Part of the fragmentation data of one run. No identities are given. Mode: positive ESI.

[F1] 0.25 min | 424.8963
71.1029	3
90.9767	100
104.9363	3
220.9344	66
288.9224	32
360.9396	4

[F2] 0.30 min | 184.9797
62.9822	20
76.9811	4
84.9598	10
88.9782	6
92.9640	4
153.0542	9
154.9957	5
173.0056	14
174.9857	6
184.9801	100

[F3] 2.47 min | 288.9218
56.8599	4
62.4171	5
68.5897	6
71.6152	5
90.9766	100
157.2566	6
194.9940	6
220.9350	13
263.6480	5

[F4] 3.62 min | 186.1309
61.0109	19
74.0968	9
75.0263	11
79.0213	49
84.9598	25
93.0368	49
95.0159	26
107.0520	10
135.0075	8
145.1043	20
163.0030	13
163.1150	100
181.1263	10
186.1316	11

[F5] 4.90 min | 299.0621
51.0133	3
56.9223	4
91.0573	5
136.1031	4
281.0504	7
283.0309	5
285.0285	6
299.0620	100

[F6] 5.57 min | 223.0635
73.0468	6
112.1416	8
149.0234	29
207.0314	9
223.0638	100

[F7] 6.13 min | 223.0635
91.0574	14
104.0949	6
137.1252	7
207.0317	8
223.0636	100

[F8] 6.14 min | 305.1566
53.9231	5
84.0807	6
90.9769	18
206.8445	8
305.1571	100

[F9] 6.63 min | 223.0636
78.9423	11
90.0944	11
223.0638	100

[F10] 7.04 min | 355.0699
61.0109	7
73.0472	29
79.0213	13
91.0575	100
93.0368	13
95.0160	21
117.0730	12
131.0887	9
268.9792	11
285.0099	53
303.0205	10
313.2926	5
331.3032	6
355.0704	42

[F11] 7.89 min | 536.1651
73.0471	4
76.9615	4
91.0573	22
149.0450	15
167.0554	43
223.0637	8
250.1761	5
265.2940	5
281.0522	13
299.0621	100
344.9782	15
359.0287	8
415.0364	12
533.8605	6

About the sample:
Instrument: Q Exactive
Run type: blank
Study: Bacteriophage
Keywords: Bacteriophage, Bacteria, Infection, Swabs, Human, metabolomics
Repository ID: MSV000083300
